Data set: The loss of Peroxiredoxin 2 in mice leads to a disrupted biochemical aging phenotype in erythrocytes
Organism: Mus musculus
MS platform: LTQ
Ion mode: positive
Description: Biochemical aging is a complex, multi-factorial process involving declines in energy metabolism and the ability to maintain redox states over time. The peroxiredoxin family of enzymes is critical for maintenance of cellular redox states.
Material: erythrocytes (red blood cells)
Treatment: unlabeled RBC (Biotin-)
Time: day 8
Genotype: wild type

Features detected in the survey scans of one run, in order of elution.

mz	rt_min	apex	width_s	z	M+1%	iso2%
705.4	5.93	1.5e4	6	-	-	-
600.2	5.93	1.4e4	3	-	-	-
616.2	5.93	1.4e4	3	-	-	-
104.2	5.93	1.4e4	7	-	-	-
176.0	5.93	1.3e4	4	-	-	-
577.5	5.93	1.2e4	4	-	-	-
556.4	5.93	1.1e4	4	-	-	-
132.3	5.93	1.1e4	5	-	-	-
864.5	5.93	1.0e4	6	-	-	-
181.0	5.94	7.5e4	16	-	-	-
435.6	5.94	5.9e4	3	-	-	-
429.4	5.94	5.0e4	3	1	45	-
204.2	5.94	4.9e4	24	-	-	-
643.0	5.94	4.9e4	3	1	53	-
477.9	5.94	4.0e4	4	-	-	-
160.3	5.94	3.0e4	10	-	-	-
860.7	5.94	2.7e4	3	1	85	-
187.1	5.94	2.6e4	5	-	-	-
374.3	5.94	2.4e4	3	-	-	-
782.4	5.94	2.3e4	6	-	-	-
323.3	5.94	2.3e4	2	-	-	-
148.3	5.94	2.1e4	16	-	-	-
842.5	5.94	2.0e4	3	-	-	-
370.3	5.94	1.9e4	4	-	-	-
636.6	5.94	1.8e4	3	-	-	-
870.6	5.94	1.7e4	3	-	-	-
289.1	5.94	1.3e4	2	-	-	-
275.3	5.94	1.2e4	3	-	-	-
276.1	5.94	1.2e4	4	-	-	-
707.5	5.94	1.2e4	3	-	-	-
695.8	5.94	1.2e4	3	-	-	-
342.3	5.94	1.1e4	2	-	-	-
221.1	5.94	1.1e4	5	-	-	-
334.2	5.94	9.7e3	7	-	-	-
922.3	5.94	8.1e3	4	-	-	-
780.4	5.95	4.8e4	3	-	-	-
774.5	5.95	4.6e4	3	-	-	-
190.2	5.95	1.7e4	8	-	-	-
720.5	5.95	1.6e4	5	-	-	-
902.7	5.95	1.5e4	2	-	-	-
153.2	5.95	1.5e4	3	-	-	-
578.5	5.95	1.2e4	4	-	-	-
522.0	5.95	9.8e3	2	-	-	-
127.2	5.95	9.5e3	5	-	-	-
760.0	5.95	8.5e3	4	-	-	-
195.0	5.95	3.7e4	6	-	-	-
824.6	5.95	2.5e4	2	-	-	-
791.1	5.95	2.2e4	4	1	61	-
379.4	5.95	2.1e4	4	-	-	-
940.6	5.95	2.0e4	3	-	-	-
875.3	5.95	1.7e4	2	-	-	-
179.3	5.95	1.6e4	5	-	-	-
340.2	5.95	1.3e4	6	-	-	-
145.2	5.95	9.1e3	5	-	-	-
789.5	5.96	3.7e4	8	-	-	-
854.5	5.96	3.2e4	4	-	-	-
831.4	5.96	2.4e4	2	-	-	-
164.2	5.96	2.3e4	24	-	-	-
288.2	5.96	1.9e4	5	-	-	-
155.2	5.96	1.6e4	6	-	-	-
958.3	5.96	1.6e4	5	-	-	-
888.3	5.96	1.5e4	7	-	-	-
739.8	5.96	1.3e4	3	-	-	-
214.3	5.96	1.2e4	3	-	-	-
758.8	5.97	2.2e4	5	-	-	-
609.9	5.97	1.9e4	3	-	-	-
244.2	5.97	1.5e4	5	-	-	-
985.4	5.97	1.4e4	2	-	-	-
252.2	5.97	1.2e4	4	-	-	-
859.1	5.97	3.2e4	2	-	-	-
925.5	5.97	2.7e4	3	-	-	-
783.3	5.97	2.0e4	2	-	-	-
348.1	5.97	1.9e4	5	-	-	-
507.9	5.97	1.5e4	4	-	-	-
612.4	5.97	1.2e4	5	-	-	-
440.1	5.98	6.2e4	3	-	-	-
684.1	5.98	1.7e4	6	-	-	-
296.1	5.98	1.7e4	5	-	-	-
448.1	5.98	1.6e4	3	-	-	-
351.6	5.98	1.2e4	4	-	-	-
505.3	5.98	9.9e3	3	-	-	-
857.4	5.99	5.6e4	4	-	-	-
503.4	5.99	4.2e4	2	-	-	-
666.1	5.99	3.9e4	5	-	-	-
891.2	5.99	2.8e4	3	-	-	-
904.7	5.99	2.7e4	6	-	-	-
687.6	5.99	1.8e4	4	-	-	-
844.7	5.99	1.6e4	7	-	-	-
745.3	5.99	1.6e4	3	-	-	-
708.6	5.99	1.5e4	3	-	-	-
143.2	5.99	1.5e4	7	-	-	-
821.0	6.00	5.0e4	3	-	-	-
969.7	6.00	3.8e4	3	-	-	-
817.8	6.00	3.3e4	2	-	-	-
799.3	6.00	5.1e4	3	-	-	-
528.2	6.00	5.1e4	3	-	-	-
854.9	6.00	2.9e4	6	-	-	-
623.9	6.01	6.1e4	3	-	-	-
886.4	6.01	5.3e4	2	-	-	-
623.0	6.01	5.3e4	3	-	-	-
